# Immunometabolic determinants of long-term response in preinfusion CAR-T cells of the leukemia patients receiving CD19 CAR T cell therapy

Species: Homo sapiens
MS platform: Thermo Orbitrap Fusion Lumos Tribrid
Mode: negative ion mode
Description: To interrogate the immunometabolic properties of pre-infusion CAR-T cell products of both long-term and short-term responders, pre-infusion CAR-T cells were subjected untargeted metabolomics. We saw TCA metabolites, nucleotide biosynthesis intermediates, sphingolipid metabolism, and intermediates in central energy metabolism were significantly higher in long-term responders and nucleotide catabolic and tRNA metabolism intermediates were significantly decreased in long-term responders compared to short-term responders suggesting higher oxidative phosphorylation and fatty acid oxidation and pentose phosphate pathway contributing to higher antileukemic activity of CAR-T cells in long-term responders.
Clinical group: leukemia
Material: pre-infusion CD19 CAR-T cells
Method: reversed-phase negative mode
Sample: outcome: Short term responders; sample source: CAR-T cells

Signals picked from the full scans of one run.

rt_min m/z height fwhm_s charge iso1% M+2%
4.49 234.9931 5.1e4 3 - - -
4.49 528.1252 5.0e4 3 - - -
4.49 758.1007 5.0e4 4 1 43 59
4.49 383.0463 4.9e4 4 - - -
4.49 559.1207 4.5e4 5 - - -
4.49 202.0931 3.4e5 6 - - -
4.49 202.0963 2.6e5 4 - - -
4.49 150.8161 2.0e5 3 - - -
4.49 202.0994 2.0e5 3 - - -
4.49 117.9288 1.9e5 7 - - -
4.49 363.0780 1.7e5 5 - - -
4.49 808.3122 1.3e5 6 - - -
4.49 381.0508 1.2e5 4 - - -
4.49 201.9988 1.1e5 5 - - -
4.49 394.0340 8.4e4 3 - - -
4.49 620.0901 8.1e4 5 - - -
4.49 259.0034 7.9e4 6 - - -
4.49 202.1057 7.8e4 4 - - -
4.49 178.2912 6.9e4 2 - - -
4.49 387.0581 6.2e4 4 - - -
4.49 340.0928 5.7e4 3 - - -
4.49 296.9611 5.6e4 3 - - -
4.49 456.9934 5.6e4 4 - - -
4.49 201.0713 5.6e4 4 - - -
4.49 249.0477 4.7e4 4 - - -
4.50 201.6851 1.5e5 3 - - -
4.50 209.0290 1.3e5 4 - - -
4.50 236.0484 1.0e5 5 - - -
4.50 726.1620 7.2e4 4 - - -
4.50 472.9879 6.6e4 6 - - -
4.50 143.0716 6.5e4 19 - - -
4.50 537.1381 6.1e4 5 - - -
4.50 271.0296 5.6e4 6 - - -
4.51 369.0948 3.1e5 6 - - -
4.51 315.9065 1.4e5 5 - - -
4.51 267.9984 1.0e5 7 - - -
4.51 240.9668 9.8e4 6 - - -
4.51 252.9957 8.2e4 7 - - -
4.51 202.0471 7.3e4 7 - - -
4.51 293.9981 6.3e4 7 - - -
4.51 543.1548 5.9e4 5 - - -
4.51 258.0304 5.5e4 6 - - -
4.52 235.0232 1.2e5 7 - - -
4.52 424.0480 1.2e5 6 - - -
4.52 784.1502 1.1e5 7 1 41 15
4.53 257.8194 6.9e4 144 - - -
4.53 255.8224 6.5e4 150 - - -
4.53 345.9757 6.2e4 7 - - -
4.53 363.9811 5.6e4 3 - - -
4.53 412.9211 4.5e4 4 - - -
4.54 241.0402 1.5e5 6 - - -
4.54 318.9832 5.3e4 4 - - -
4.55 152.1168 3.1e5 3 1 7 -
4.55 126.9051 1.4e5 7 - - -
4.55 111.0201 9.6e4 14 - - -
4.55 1060.9255 6.0e4 2 2 77 -
4.55 492.9465 4.8e4 5 1 37 -
4.55 201.6814 4.4e4 3 - - -
4.56 122.0249 9.2e4 178 - - -
4.56 181.0508 5.0e4 3 - - -
4.57 188.0913 9.6e4 4 1 12 -
4.58 274.0892 1.7e5 4 1 12 -
4.58 202.0553 7.5e4 3 - - -
4.58 351.0243 6.3e4 4 1 36 -
4.60 123.9466 7.1e4 70 - - -
4.61 146.9389 2.2e5 99 - - -
4.61 198.9376 8.9e4 52 - - -
4.61 236.9293 5.2e4 83 - - -
4.62 225.8975 1.8e5 62 - - -
4.62 126.9052 1.6e5 10 - - -
4.62 127.0151 1.2e5 205 - - -
4.62 129.9366 5.7e4 91 - - -
4.62 145.9311 3.1e5 85 - - -
4.62 173.9264 6.7e4 96 - - -
4.62 135.9022 5.4e4 51 - - -
4.63 190.9288 3.6e5 99 - - -
4.63 202.0900 2.0e5 6 1 10 -
4.63 307.8563 7.0e4 51 - - -
4.63 102.9489 4.9e4 76 - - -
4.64 125.8734 1.1e5 69 - - -
4.64 233.9310 7.5e4 98 - - -
4.65 239.9032 6.7e4 81 - - -
4.65 420.8415 5.7e4 55 - - -
4.67 197.8091 2.7e5 48 - - -
4.67 199.8064 1.0e5 70 - - -
4.68 352.8540 8.3e4 51 - - -
4.68 197.9036 4.5e4 52 - - -
4.68 202.0486 4.5e4 9 - - -
4.69 195.8117 1.8e5 50 - - -
4.70 124.1221 1.6e5 3 - - -
4.70 234.1201 5.9e4 3 - - -
4.71 202.4725 5.6e4 5 - - -
4.72 131.0352 8.9e4 224 - - -
4.73 215.8686 2.6e5 62 - - -
4.73 227.8945 5.7e4 62 - - -
4.74 117.9288 1.4e5 6 - - -
4.74 129.0559 8.2e4 41 - - -
4.75 202.0518 4.9e4 9 - - -
4.76 144.9237 8.3e4 87 - - -
4.77 172.0983 6.7e4 4 - - -
4.78 205.8390 2.7e5 68 - - -
4.78 217.8656 1.6e5 66 - - -
4.79 209.8335 7.5e4 71 - - -
4.79 243.0333 5.5e4 3 - - -
4.80 202.0993 7.0e4 14 - - -
4.80 180.9737 5.2e4 174 - - -
4.82 207.8363 2.8e5 73 - - -
4.82 157.8633 8.7e4 62 - - -
4.82 127.8704 7.6e4 55 - - -
4.82 162.8395 7.5e4 179 - - -
4.83 404.0156 1.3e5 3 - - -
4.84 202.0545 8.0e4 8 - - -
4.84 247.1283 7.6e4 3 - - -
4.84 201.0789 5.8e4 9 - - -
4.84 159.8604 4.9e4 57 - - -
4.85 202.4752 6.6e4 3 - - -
4.86 171.0124 3.3e5 3 1 8 -
4.87 111.0202 9.6e4 12 - - -
4.88 201.6826 5.9e4 3 - - -
4.89 112.9994 2.1e5 272 - - -
4.89 202.0529 6.0e4 8 - - -
4.90 126.9052 1.6e5 10 - - -
4.92 202.4732 6.3e4 6 - - -
4.93 159.0666 3.1e5 4 1 7 -
4.93 202.0899 2.2e5 6 - - -
4.93 230.1017 1.8e5 4 1 13 -
4.95 178.0513 5.4e4 3 - - -
4.97 202.0578 1.0e5 10 - - -
4.98 160.8424 8.4e4 175 - - -
5.01 157.0510 1.1e5 34 - - -
5.02 117.9288 1.2e5 15 - - -
5.06 165.0196 2.6e5 11 1 8 -
5.06 225.0077 9.3e4 3 - - -
5.09 125.0358 5.3e4 102 - - -
5.10 141.0308 5.9e4 173 - - -
5.11 201.6847 7.3e4 16 - - -
5.11 127.0766 4.9e4 18 - - -
5.11 277.0833 4.9e4 3 - - -
5.12 202.0612 1.7e5 21 - - -
5.13 126.9052 1.6e5 16 - - -
5.14 257.0492 6.7e4 3 - - -
5.14 734.3776 6.2e4 3 2 86 -
5.14 199.0988 5.6e4 8 - - -
5.16 215.0925 1.1e5 13 1 12 -
5.17 202.0570 1.4e5 5 - - -
5.22 186.1139 2.0e5 3 1 10 -
5.26 273.0982 1.8e5 6 1 14 -
5.28 417.0363 6.7e4 3 - - -
5.29 217.1082 5.8e4 5 - - -
5.30 165.0753 2.0e5 3 - - -
5.31 179.0353 5.2e4 6 - - -
5.34 121.0297 1.2e5 12 - - -
5.36 131.0716 1.0e5 20 - - -
5.36 185.0280 8.2e4 7 1 12 -
5.37 202.0504 4.7e4 23 - - -
5.38 213.9639 1.1e5 4 - - -
5.38 130.9928 1.1e5 63 - - -
5.38 221.8425 4.6e4 126 - - -
5.38 159.0666 2.0e5 5 1 7 -
5.41 195.0646 7.9e4 3 - - -
5.43 273.0982 1.8e5 4 1 13 -
5.43 202.4750 6.9e4 31 - - -
5.46 434.1605 6.8e4 3 - - -
5.48 202.0900 2.6e5 19 - - -
5.48 202.0541 7.2e4 5 - - -
5.48 253.0753 4.7e4 4 - - -
5.49 261.0575 4.8e4 3 - - -
5.51 126.9052 1.3e5 59 - - -
5.51 145.0873 6.4e4 7 - - -
5.52 109.0409 6.4e4 99 - - -
5.53 135.0450 4.4e4 22 - - -
5.57 202.0544 7.2e4 4 - - -
5.58 106.0412 5.9e4 73 - - -
5.59 219.8457 6.7e4 142 - - -
5.59 201.6857 5.9e4 4 - - -
5.59 352.0083 5.6e4 3 - - -
5.59 808.3119 5.3e4 14 - - -
5.59 206.0816 4.9e4 3 - - -
5.60 165.0753 2.8e5 3 1 9 -
5.60 275.0731 2.4e5 3 1 14 -
5.60 292.0633 6.7e4 3 - - -
5.60 148.0487 4.7e4 3 - - -
5.60 307.0107 4.7e4 3 - - -
5.60 367.9273 4.4e4 2 - - -
5.63 179.0352 6.9e4 6 - - -
5.64 261.1345 9.4e4 3 - - -
5.66 200.1308 1.1e5 3 - - -
5.67 313.0809 9.1e4 3 - - -
5.67 229.1084 5.8e4 4 - - -
5.68 207.0116 1.5e5 4 - - -
5.68 202.0549 9.9e4 8 - - -
5.69 127.0767 1.6e5 5 - - -
5.70 231.1239 6.6e4 3 - - -
5.76 353.0494 1.1e5 4 1 19 -
5.78 343.1403 5.0e4 3 - - -
5.78 360.2398 4.6e4 3 - - -
5.81 202.4719 5.7e4 17 - - -
5.83 199.0989 1.3e5 6 - - -
5.83 168.9897 7.8e4 34 - - -
5.83 155.1080 6.2e4 4 - - -
5.83 153.0308 6.2e4 12 - - -
5.83 202.0510 6.0e4 7 - - -
5.83 202.0408 5.6e4 7 - - -
5.84 173.0822 2.5e5 4 1 7 -
5.87 201.6843 8.5e4 18 - - -
5.87 297.1347 4.9e4 3 - - -
5.87 226.9951 1.6e5 56 - - -
5.88 209.0793 1.6e5 3 - - -
5.88 125.0974 8.6e4 3 - - -
5.88 162.9991 8.1e4 48 - - -
5.90 189.1136 8.1e4 3 - - -
5.90 202.4748 7.2e4 5 - - -
5.93 201.6815 6.0e4 6 - - -
5.94 228.9941 1.8e5 24 - - -
5.98 202.0550 1.2e5 7 - - -
5.99 229.1084 7.6e4 3 - - -
6.00 202.0448 6.4e4 5 - - -
6.00 808.3131 5.0e4 4 - - -
6.00 394.8911 4.5e4 173 - - -
6.02 221.0821 9.8e4 3 - - -
6.04 165.0308 6.2e4 9 - - -
6.05 223.0285 1.2e5 3 - - -
6.05 202.4757 7.9e4 11 - - -
6.05 158.9789 7.8e4 205 - - -
6.05 171.1029 5.4e4 11 - - -
6.07 139.1131 5.5e4 3 - - -
6.09 214.1449 2.0e5 3 - - -
6.09 243.1240 7.2e4 3 - - -
6.09 182.0097 6.1e4 11 - - -
6.10 245.1397 6.6e4 3 - - -
6.11 202.0518 5.2e4 6 - - -
6.13 138.0198 1.7e5 3 - - -
6.18 145.0873 1.1e5 5 - - -
6.20 242.9436 5.0e4 168 - - -
6.23 249.0325 1.2e5 3 - - -
6.24 202.0994 8.3e4 16 - - -
6.27 137.0247 1.0e5 8 1 15 42
6.27 315.1454 7.2e4 4 - - -
6.27 257.1397 4.4e4 6 - - -
6.28 174.9564 3.5e5 192 - - -
6.28 180.9898 2.3e5 24 - - -
6.29 223.0285 1.3e5 3 - - -
6.29 202.1088 5.9e4 23 - - -
6.29 196.0259 5.8e4 4 - - -
6.30 202.0900 3.1e5 34 - - -
6.31 371.0311 7.7e4 3 - - -
6.32 202.0346 4.5e4 7 - - -
6.33 223.0954 6.8e4 4 - - -
6.33 202.0519 5.9e4 6 - - -
6.34 259.0014 2.7e5 49 1 8 -
6.34 188.9981 1.1e5 162 - - -
6.34 202.0743 4.5e4 8 - - -
6.35 244.9857 1.5e5 25 - - -
6.35 206.9880 1.2e5 12 - - -
6.35 202.4730 8.3e4 7 - - -
6.36 514.2846 7.6e4 4 1 27 -
6.36 185.0822 7.1e4 8 - - -
6.37 808.3124 5.7e4 16 - - -
6.37 187.0190 4.4e4 78 - - -
6.38 193.0100 5.2e4 39 - - -
6.39 202.0580 1.6e5 10 - - -
6.40 196.9856 5.5e4 33 - - -
6.43 159.1030 6.0e4 5 - - -
6.43 202.0519 5.8e4 4 - - -
6.44 168.0305 6.0e4 8 - - -
6.45 202.0394 4.7e4 3 - - -
6.47 202.0458 1.0e5 7 - - -
6.47 201.6858 9.5e4 6 - - -
6.47 202.1151 5.0e4 9 - - -
6.48 299.0268 8.1e4 3 - - -
6.49 228.1607 2.7e5 3 - - -
6.49 259.1554 6.4e4 3 - - -
6.49 257.1397 5.9e4 3 - - -
6.50 210.9999 1.8e5 24 - - -
6.51 202.0994 1.5e5 4 - - -
6.54 192.9900 2.8e5 46 - - -
6.55 202.4749 9.8e4 7 - - -
6.55 202.0522 7.6e4 9 - - -
6.59 207.0050 6.5e4 40 - - -
6.59 207.0659 5.4e4 3 - - -
6.59 202.0444 4.4e4 3 - - -
6.60 209.0944 6.2e4 3 - - -
6.61 202.0576 1.4e5 4 - - -
6.61 223.0200 7.1e4 141 - - -
6.64 164.9972 1.0e5 79 - - -
6.64 201.0002 7.0e4 62 - - -
6.65 117.0195 1.1e5 233 - - -
6.66 202.0612 2.9e5 36 - - -
6.68 129.9760 8.0e4 189 - - -
6.70 202.0373 4.4e4 12 - - -
6.72 202.0580 2.5e5 7 - - -
6.72 201.6829 1.1e5 5 - - -
6.72 173.1186 9.0e4 4 - - -
6.73 237.1109 6.6e4 3 - - -
6.74 296.1239 7.1e4 3 - - -
6.74 142.9928 6.4e4 88 - - -
6.75 152.0356 2.9e5 6 1 7 -
6.76 231.0064 1.8e5 13 - - -
6.76 202.0537 1.4e5 5 - - -
6.76 202.0455 8.0e4 10 - - -
6.76 211.0977 7.8e4 7 - - -
6.76 236.0965 7.6e4 3 - - -
6.76 167.1080 6.2e4 4 - - -
6.76 202.1152 4.7e4 5 - - -
6.77 183.0050 6.7e4 8 - - -
6.79 159.1030 9.8e4 4 - - -
6.82 146.9662 2.5e5 190 - - -
6.82 176.9982 2.1e5 15 - - -
6.82 208.9840 1.7e5 14 - - -
6.82 216.9931 8.0e4 11 - - -
6.82 294.0655 6.9e4 3 - - -
6.82 202.0303 5.4e4 6 - - -
6.85 202.0482 8.5e4 6 - - -
6.85 273.1710 6.7e4 3 - - -
6.86 213.0152 1.4e5 6 - - -
6.86 202.0535 1.2e5 12 - - -
6.86 132.9910 7.5e4 31 - - -
6.86 271.1554 4.6e4 3 - - -
6.87 310.1639 4.4e4 2 - - -
6.88 152.9972 2.7e5 11 - - -
6.88 202.4732 1.6e5 4 - - -
6.88 201.6812 8.6e4 6 - - -
6.89 202.0467 6.3e4 5 - - -
6.90 305.0233 1.8e5 82 - - -
6.92 250.9952 1.8e5 90 - - -
6.92 205.0087 1.6e5 45 - - -
6.92 224.9794 6.3e4 9 - - -
6.92 128.9969 5.5e4 37 - - -
6.94 201.6853 1.4e5 12 - - -
6.94 210.9827 5.0e4 62 - - -
6.95 202.0996 2.5e5 2 - - -
6.95 245.0036 1.6e5 62 - - -
6.95 514.2846 1.2e5 4 - - -
6.95 202.1195 5.5e4 16 - - -
6.96 224.9965 1.9e5 38 - - -
6.98 225.0154 5.5e4 29 - - -
6.99 309.1019 4.9e4 3 - - -
7.00 201.6830 1.5e5 5 - - -
7.00 173.1187 8.3e4 7 - - -
7.02 241.0105 1.8e5 64 - - -
7.02 431.2292 7.5e4 4 - - -
7.02 180.9925 4.6e4 19 - - -
7.03 190.9941 1.2e5 31 - - -
7.03 195.0077 5.5e4 40 - - -
7.04 276.9920 2.8e5 39 - - -
7.04 209.0033 1.7e5 46 - - -
7.04 145.0085 9.2e4 6 - - -
7.07 170.9879 2.0e5 36 - - -
7.08 223.0002 3.2e5 25 1 9 -
7.08 116.9960 1.2e5 74 - - -
7.08 207.0055 5.5e4 16 - - -
7.09 185.0034 1.1e5 29 - - -
7.09 168.9901 5.5e4 5 - - -
7.10 174.9992 1.6e5 5 - - -
7.11 179.0717 9.1e4 4 - - -
7.11 251.1270 6.8e4 3 - - -
7.11 241.1446 5.0e4 4 - - -
7.13 808.3121 1.0e5 16 - - -
7.14 202.4758 1.8e5 9 - - -
7.14 233.0046 9.8e4 103 - - -
7.19 197.0217 1.7e5 4 - - -
7.19 198.9839 1.1e5 11 - - -
7.19 335.0339 8.4e4 60 - - -
7.19 274.9764 5.2e4 6 - - -
7.19 239.0136 4.7e4 28 - - -
7.19 487.0426 4.6e4 23 - - -
7.19 171.0076 4.4e4 30 - - -
7.20 260.9975 2.8e5 9 - - -
7.20 186.9993 1.7e5 36 - - -
7.20 234.9838 7.9e4 25 - - -
7.20 207.0056 7.6e4 9 - - -
7.21 220.9846 3.5e5 9 - - -
7.21 202.0551 1.8e5 9 - - -
7.21 287.2231 1.1e5 10 - - -
7.21 188.9523 5.1e4 2 - - -
7.23 166.0513 2.7e5 4 - - -
7.23 321.0174 2.0e5 84 - - -
7.23 255.0265 9.0e4 94 - - -
7.23 179.0127 6.2e4 48 - - -
7.23 194.9890 1.6e5 14 - - -
7.23 130.9928 1.4e5 6 - - -
7.23 180.9926 4.6e4 6 - - -
7.24 268.9858 2.9e5 11 - - -
7.24 237.0159 8.3e4 66 - - -
7.24 241.0470 6.2e4 3 - - -
7.25 255.0066 2.1e5 39 - - -
7.25 301.0486 5.0e4 36 - - -
7.26 337.0299 2.2e5 55 - - -
7.26 202.0451 1.7e5 9 - - -
7.26 287.0327 7.9e4 83 - - -
7.26 213.1501 6.2e4 4 - - -
7.27 202.9918 1.4e5 32 - - -
7.27 221.0822 9.1e4 5 - - -
7.28 204.9886 2.4e5 36 - - -
7.28 273.0170 1.9e5 54 - - -
7.28 265.0106 1.7e5 57 - - -
7.28 169.0087 8.6e4 18 - - -
7.28 339.2006 6.8e4 35 - - -
7.28 267.0262 5.4e4 45 - - -
7.28 239.0137 4.9e4 11 - - -
